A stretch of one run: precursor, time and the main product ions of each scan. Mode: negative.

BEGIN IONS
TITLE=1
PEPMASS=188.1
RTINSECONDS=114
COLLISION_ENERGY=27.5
144.1 100
116.0 26
143.2 16
100.0 10
188.0 9
126.1 6
169.9 5
74.0 4
145.2 3
169.1 1
125.2 1
72.1 1
141.9 1
END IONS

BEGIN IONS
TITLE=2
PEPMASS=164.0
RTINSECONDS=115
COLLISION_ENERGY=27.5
146.9 100
164.1 46
72.0 2
END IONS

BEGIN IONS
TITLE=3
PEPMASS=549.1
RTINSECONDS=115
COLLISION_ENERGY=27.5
387.1 100
358.1 89
352.1 68
354.1 58
190.0 35
196.0 28
310.2 22
192.0 17
343.2 15
353.3 11
238.1 6
309.4 6
386.5 6
284.2 5
490.3 5
340.1 3
531.1 3
446.1 2
END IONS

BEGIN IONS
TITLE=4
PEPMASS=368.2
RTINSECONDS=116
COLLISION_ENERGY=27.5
164.0 100
287.2 39
258.9 17
351.2 9
165.1 8
147.1 7
350.2 6
323.4 5
288.2 4
324.3 4
202.2 3
148.0 3
241.0 3
206.1 2
270.0 2
285.0 2
289.2 2
248.4 2
END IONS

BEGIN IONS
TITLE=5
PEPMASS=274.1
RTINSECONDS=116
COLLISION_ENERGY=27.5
194.0 100
195.0 10
192.1 10
END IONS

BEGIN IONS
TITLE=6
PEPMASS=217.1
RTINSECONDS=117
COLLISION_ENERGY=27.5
137.0 100
80.9 18
217.0 9
138.0 8
79.9 6
96.9 3
199.1 1
153.1 1
END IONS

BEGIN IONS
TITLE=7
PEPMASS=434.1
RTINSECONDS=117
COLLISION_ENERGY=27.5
241.0 100
354.2 68
192.0 31
355.1 12
242.1 8
193.1 3
390.0 2
401.2 2
372.2 2
272.0 2
END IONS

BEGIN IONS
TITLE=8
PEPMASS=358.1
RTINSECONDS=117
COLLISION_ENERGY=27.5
166.9 100
315.2 12
168.0 7
285.0 2
340.2 2
316.1 2
124.0 2
194.0 2
244.2 1
229.9 1
314.4 1
272.2 1
195.0 1
END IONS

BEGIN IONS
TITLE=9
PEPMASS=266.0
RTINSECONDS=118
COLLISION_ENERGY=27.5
133.9 100
222.1 1
END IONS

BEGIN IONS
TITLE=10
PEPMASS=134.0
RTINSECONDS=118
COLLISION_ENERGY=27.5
133.9 100
101.0 1
END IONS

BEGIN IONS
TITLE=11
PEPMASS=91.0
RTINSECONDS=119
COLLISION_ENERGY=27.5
91.0 100
70.9 8
58.9 6
88.9 4
END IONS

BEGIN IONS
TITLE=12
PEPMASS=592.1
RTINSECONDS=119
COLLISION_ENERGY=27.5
533.1 100
237.0 73
193.1 12
354.1 11
239.1 7
573.3 6
574.2 5
575.1 4
401.1 2
176.1 2
192.0 2
580.7 1
220.0 1
177.2 1
557.2 1
515.1 1
516.1 1
END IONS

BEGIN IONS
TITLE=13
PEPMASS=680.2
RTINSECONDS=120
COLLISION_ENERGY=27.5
485.1 100
383.1 25
221.0 22
407.0 16
194.1 14
486.1 14
500.2 12
663.1 8
661.7 8
672.0 5
305.1 5
340.9 5
425.2 4
586.0 4
518.1 3
202.1 3
323.0 3
660.2 2
END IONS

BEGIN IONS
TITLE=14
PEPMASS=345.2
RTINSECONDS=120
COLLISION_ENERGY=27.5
265.1 100
263.1 19
266.1 15
206.2 1
END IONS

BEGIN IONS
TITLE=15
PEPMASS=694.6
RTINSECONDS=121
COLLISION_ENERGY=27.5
685.5 100
583.1 66
663.7 34
676.3 22
677.2 15
561.2 11
664.6 11
583.8 11
670.3 8
671.0 7
574.2 6
686.4 6
661.4 4
655.3 4
562.1 3
426.5 3
472.5 3
678.0 2
END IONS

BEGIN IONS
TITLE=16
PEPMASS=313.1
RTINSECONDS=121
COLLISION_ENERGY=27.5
233.1 100
234.1 15
268.0 2
231.2 1
96.0 1
296.1 1
END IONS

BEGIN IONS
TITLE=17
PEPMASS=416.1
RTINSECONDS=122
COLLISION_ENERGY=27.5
292.1 100
336.0 53
399.0 38
398.0 23
223.1 15
372.0 13
179.0 10
235.0 10
354.1 8
381.0 7
206.0 6
355.2 5
205.0 2
162.0 2
192.1 1
311.3 1
356.2 1
343.0 1
END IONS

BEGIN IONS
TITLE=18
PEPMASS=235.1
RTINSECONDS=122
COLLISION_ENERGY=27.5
159.9 100
191.0 64
74.0 9
161.1 6
192.1 4
220.1 1
END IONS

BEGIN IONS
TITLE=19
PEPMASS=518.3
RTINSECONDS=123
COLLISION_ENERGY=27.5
194.1 100
195.1 2
323.1 1
END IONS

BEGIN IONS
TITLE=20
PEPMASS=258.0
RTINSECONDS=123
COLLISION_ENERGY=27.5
178.1 100
179.1 10
80.9 8
131.1 3
79.8 1
194.0 1
END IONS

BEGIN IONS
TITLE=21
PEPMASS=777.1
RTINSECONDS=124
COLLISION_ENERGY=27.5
257.9 100
518.2 9
519.2 2
540.2 1
END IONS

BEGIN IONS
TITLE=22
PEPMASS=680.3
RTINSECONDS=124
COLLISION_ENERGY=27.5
485.2 100
407.1 42
194.0 16
486.2 15
221.1 15
383.1 13
338.1 11
408.1 5
323.0 5
425.1 3
409.1 3
341.0 3
661.0 2
467.0 2
384.2 2
397.1 2
500.9 2
661.9 2
END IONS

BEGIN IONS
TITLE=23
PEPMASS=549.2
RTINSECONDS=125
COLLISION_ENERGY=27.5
358.1 100
354.1 78
387.0 77
352.1 37
190.1 27
196.1 25
343.2 21
192.2 19
353.2 15
310.1 14
490.1 12
326.1 9
388.1 9
238.1 9
284.1 8
355.2 7
327.2 6
359.2 5
END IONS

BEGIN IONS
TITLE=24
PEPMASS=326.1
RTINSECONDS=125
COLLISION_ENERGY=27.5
236.0 100
278.0 47
164.1 14
266.0 5
308.2 4
161.1 2
206.0 2
101.0 2
248.0 2
END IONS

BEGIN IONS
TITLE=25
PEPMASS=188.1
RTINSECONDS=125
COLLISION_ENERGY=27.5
144.1 100
END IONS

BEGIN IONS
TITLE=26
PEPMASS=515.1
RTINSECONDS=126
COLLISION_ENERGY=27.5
188.0 100
326.1 75
236.1 12
164.0 6
278.1 4
144.0 2
END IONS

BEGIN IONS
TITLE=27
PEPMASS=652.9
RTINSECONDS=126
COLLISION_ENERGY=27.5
326.1 100
236.0 20
278.1 9
260.2 3
248.0 2
363.1 2
END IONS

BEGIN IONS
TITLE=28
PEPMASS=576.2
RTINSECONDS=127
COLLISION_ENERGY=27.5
559.1 100
414.2 20
560.1 7
397.2 5
353.2 3
396.1 2
415.3 1
515.1 1
END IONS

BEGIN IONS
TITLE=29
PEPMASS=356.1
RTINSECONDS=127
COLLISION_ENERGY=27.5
194.2 100
END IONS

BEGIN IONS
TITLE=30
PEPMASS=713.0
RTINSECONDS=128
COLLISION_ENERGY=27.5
356.1 100
END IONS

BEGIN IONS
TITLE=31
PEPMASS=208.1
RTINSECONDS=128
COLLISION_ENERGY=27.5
164.1 100
120.0 19
121.1 9
146.1 7
190.0 6
145.0 5
163.0 4
119.0 4
189.0 3
191.0 2
177.0 1
147.2 1
208.1 1
END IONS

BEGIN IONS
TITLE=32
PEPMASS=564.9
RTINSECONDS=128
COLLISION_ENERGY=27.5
356.1 100
194.0 5
357.2 1
END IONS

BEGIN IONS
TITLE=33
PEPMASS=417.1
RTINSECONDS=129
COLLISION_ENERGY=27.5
208.1 100
207.1 12
292.0 4
336.0 2
399.2 2
209.1 1
END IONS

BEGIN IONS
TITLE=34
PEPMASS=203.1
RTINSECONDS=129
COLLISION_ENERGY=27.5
159.0 100
115.9 25
186.0 11
142.1 9
173.0 3
203.1 1
160.1 1
END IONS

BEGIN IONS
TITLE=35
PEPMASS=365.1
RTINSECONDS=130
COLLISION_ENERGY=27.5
275.0 100
317.1 33
203.1 20
305.0 8
347.0 5
287.1 3
245.2 3
161.0 2
END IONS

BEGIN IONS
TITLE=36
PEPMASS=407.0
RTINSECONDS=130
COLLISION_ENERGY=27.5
203.1 100
END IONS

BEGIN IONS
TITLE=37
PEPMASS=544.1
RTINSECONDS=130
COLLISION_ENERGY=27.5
203.1 100
159.0 2
END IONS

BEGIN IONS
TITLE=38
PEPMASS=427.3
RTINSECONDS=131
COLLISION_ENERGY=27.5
265.2 100
266.1 2
END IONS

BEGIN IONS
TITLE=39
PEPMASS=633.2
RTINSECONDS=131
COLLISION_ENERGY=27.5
429.1 100
430.2 34
298.1 2
END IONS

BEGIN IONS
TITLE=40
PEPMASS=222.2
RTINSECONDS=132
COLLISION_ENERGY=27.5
178.1 100
179.1 3
END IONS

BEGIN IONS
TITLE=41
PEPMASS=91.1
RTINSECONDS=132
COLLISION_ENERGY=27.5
90.9 100
71.0 9
58.9 6
88.9 3
END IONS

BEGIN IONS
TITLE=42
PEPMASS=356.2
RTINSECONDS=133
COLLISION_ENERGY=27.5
194.1 100
END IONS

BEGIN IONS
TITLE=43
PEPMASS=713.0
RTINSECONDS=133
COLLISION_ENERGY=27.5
356.0 100
355.0 3
668.0 2
704.1 2
695.1 2
693.9 2
297.1 1
695.9 1
END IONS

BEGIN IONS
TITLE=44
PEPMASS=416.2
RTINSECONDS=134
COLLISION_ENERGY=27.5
399.1 100
398.4 11
373.4 9
400.2 5
223.0 3
372.2 2
END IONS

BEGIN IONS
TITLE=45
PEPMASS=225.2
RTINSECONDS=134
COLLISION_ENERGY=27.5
82.9 100
207.1 49
143.1 20
81.0 17
125.1 10
130.0 7
209.0 6
208.1 4
84.0 4
192.5 4
206.1 4
181.1 3
196.2 2
225.1 2
143.9 2
190.0 2
215.9 2
152.9 1
END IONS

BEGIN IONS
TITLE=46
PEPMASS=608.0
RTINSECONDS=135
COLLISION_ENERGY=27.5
249.1 100
577.3 7
589.2 4
250.2 3
357.3 3
356.2 2
590.3 2
532.2 1
578.4 1
END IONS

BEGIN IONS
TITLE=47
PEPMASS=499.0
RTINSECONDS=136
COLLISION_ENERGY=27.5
249.1 100
END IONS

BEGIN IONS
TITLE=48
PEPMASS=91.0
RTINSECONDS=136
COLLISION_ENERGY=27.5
91.0 100
71.0 8
59.0 6
88.9 4
END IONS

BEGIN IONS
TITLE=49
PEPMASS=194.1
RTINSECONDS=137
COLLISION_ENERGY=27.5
122.9 100
194.0 74
135.0 22
122.3 9
124.1 6
136.1 2
152.0 1
149.0 1
END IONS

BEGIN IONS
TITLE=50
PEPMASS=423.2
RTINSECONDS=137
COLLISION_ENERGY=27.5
217.0 100
379.1 36
218.1 8
261.1 6
380.1 3
END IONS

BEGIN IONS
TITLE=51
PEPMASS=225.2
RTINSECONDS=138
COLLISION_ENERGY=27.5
83.0 100
207.2 63
143.1 25
209.1 20
81.0 19
180.9 10
125.1 9
84.0 6
208.5 4
130.1 3
144.0 3
191.9 3
210.1 2
151.9 2
181.9 2
153.6 1
206.0 1
225.2 1
END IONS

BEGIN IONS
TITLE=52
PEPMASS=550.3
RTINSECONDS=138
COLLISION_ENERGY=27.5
520.2 100
532.2 53
521.2 27
316.2 20
445.2 17
533.3 16
475.3 14
505.2 12
502.4 9
334.2 8
317.2 7
506.1 7
446.3 7
364.2 6
476.3 6
463.4 5
365.3 5
335.2 4
END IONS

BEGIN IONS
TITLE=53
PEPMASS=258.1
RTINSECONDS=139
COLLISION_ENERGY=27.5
199.1 100
178.1 3
240.1 2
214.0 2
239.1 1
145.1 1
END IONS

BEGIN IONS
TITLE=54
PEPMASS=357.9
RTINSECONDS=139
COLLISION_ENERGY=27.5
122.0 100
340.1 3
313.4 1
END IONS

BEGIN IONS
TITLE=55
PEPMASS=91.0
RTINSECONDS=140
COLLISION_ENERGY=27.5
90.9 100
71.0 8
58.9 6
88.9 5
END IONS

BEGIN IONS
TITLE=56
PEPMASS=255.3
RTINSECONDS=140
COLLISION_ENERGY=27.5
255.2 100
237.0 79
211.0 45
193.7 35
235.9 30
240.1 26
193.0 24
211.9 21
238.1 21
239.2 18
225.1 16
183.3 16
121.9 16
191.8 13
133.2 13
212.9 12
184.2 12
125.1 11
END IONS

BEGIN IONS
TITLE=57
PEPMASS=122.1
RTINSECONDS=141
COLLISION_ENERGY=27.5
122.0 100
77.9 12
77.0 1
END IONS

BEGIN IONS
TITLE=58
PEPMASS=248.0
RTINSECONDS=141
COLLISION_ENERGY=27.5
134.0 100
204.0 65
END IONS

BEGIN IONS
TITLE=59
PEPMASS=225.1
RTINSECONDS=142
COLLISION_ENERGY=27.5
83.0 100
207.1 51
192.1 19
143.1 16
81.0 15
209.1 8
124.9 6
208.4 4
193.2 4
181.0 3
130.0 3
125.9 2
84.1 2
210.2 2
END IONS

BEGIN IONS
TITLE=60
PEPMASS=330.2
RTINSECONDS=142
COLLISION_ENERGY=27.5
286.1 100
285.3 41
201.1 17
312.1 17
287.3 16
258.1 15
268.1 9
310.9 8
313.2 6
284.5 5
259.2 2
256.2 1
269.1 1
END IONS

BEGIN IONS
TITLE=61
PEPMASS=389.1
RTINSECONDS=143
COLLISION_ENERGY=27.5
309.1 100
307.1 91
233.0 28
263.1 25
310.1 20
308.3 19
277.1 17
265.2 11
289.0 11
245.1 8
374.1 6
234.1 5
264.0 4
278.2 4
248.2 4
345.2 3
215.1 3
370.1 3
END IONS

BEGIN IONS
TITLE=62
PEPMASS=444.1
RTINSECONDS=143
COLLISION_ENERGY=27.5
400.1 100
427.1 61
383.1 29
192.0 23
207.1 10
283.2 9
401.2 3
236.0 3
428.1 3
426.1 3
190.1 2
384.2 2
282.1 1
END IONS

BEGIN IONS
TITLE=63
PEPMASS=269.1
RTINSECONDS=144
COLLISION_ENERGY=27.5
251.1 100
131.0 48
225.0 36
194.1 12
255.2 8
207.0 5
181.1 5
176.0 4
113.0 4
124.0 2
252.1 2
223.9 2
150.2 2
241.1 2
226.1 2
129.0 1
END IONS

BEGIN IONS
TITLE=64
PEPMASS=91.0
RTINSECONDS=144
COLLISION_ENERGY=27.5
90.9 100
71.0 9
59.0 6
89.0 4
END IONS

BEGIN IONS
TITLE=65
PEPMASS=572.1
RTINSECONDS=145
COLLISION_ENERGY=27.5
513.1 100
469.1 3
322.2 2
END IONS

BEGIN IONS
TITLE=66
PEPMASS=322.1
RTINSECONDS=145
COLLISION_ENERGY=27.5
159.9 100
161.0 7
278.1 1
END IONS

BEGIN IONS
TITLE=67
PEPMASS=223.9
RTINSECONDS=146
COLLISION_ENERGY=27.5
192.0 100
END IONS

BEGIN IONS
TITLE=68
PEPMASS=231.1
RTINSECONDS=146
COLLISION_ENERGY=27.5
156.0 100
74.0 73
187.0 6
188.0 3
END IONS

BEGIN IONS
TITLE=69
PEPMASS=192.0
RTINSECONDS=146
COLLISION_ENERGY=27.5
150.0 100
192.0 68
174.0 27
121.0 10
149.2 9
133.0 9
165.0 5
151.1 4
174.9 2
106.9 2
148.1 1
123.1 1
173.3 1
END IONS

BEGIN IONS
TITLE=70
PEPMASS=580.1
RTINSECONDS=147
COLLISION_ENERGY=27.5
433.1 100
563.1 88
476.0 69
417.1 31
374.2 30
520.2 22
562.4 21
519.2 15
416.5 13
434.1 11
536.1 9
507.2 9
477.3 8
564.2 6
535.2 4
521.2 3
418.1 3
537.1 3
END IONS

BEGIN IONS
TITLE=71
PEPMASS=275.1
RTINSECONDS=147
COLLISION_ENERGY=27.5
127.0 100
231.1 20
147.0 10
109.0 8
128.0 7
229.9 6
257.1 4
232.2 2
215.1 2
256.4 1
214.3 1
110.1 1
END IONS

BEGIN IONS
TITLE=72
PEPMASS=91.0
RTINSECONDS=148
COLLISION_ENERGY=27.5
90.9 100
71.0 8
59.0 3
88.9 2
END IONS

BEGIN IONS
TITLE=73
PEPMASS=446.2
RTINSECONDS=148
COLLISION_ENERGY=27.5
366.2 100
367.2 18
364.1 16
365.6 13
334.3 6
402.1 6
401.0 5
428.1 3
429.1 2
335.2 2
403.1 2
427.2 2
355.2 2
220.0 1
333.5 1
END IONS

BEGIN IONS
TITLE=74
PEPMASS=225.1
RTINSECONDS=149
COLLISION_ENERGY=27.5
83.0 100
207.1 51
192.0 28
143.1 23
81.0 15
209.1 10
125.0 10
208.3 6
193.1 5
180.9 3
84.0 2
125.9 2
206.0 1
179.8 1
END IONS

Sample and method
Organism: Rattus norvegicus
Mass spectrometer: Thermo Q Exactive Orbitrap
Material: brain tissue
Method: negative mode, reversed phase C18-PFP
Sample: chromatography: Reversed phase; ACE Excel 2 C18-PFP (100 x 2.1mm, 2um)
Study: Cocaine administration and withdrawal
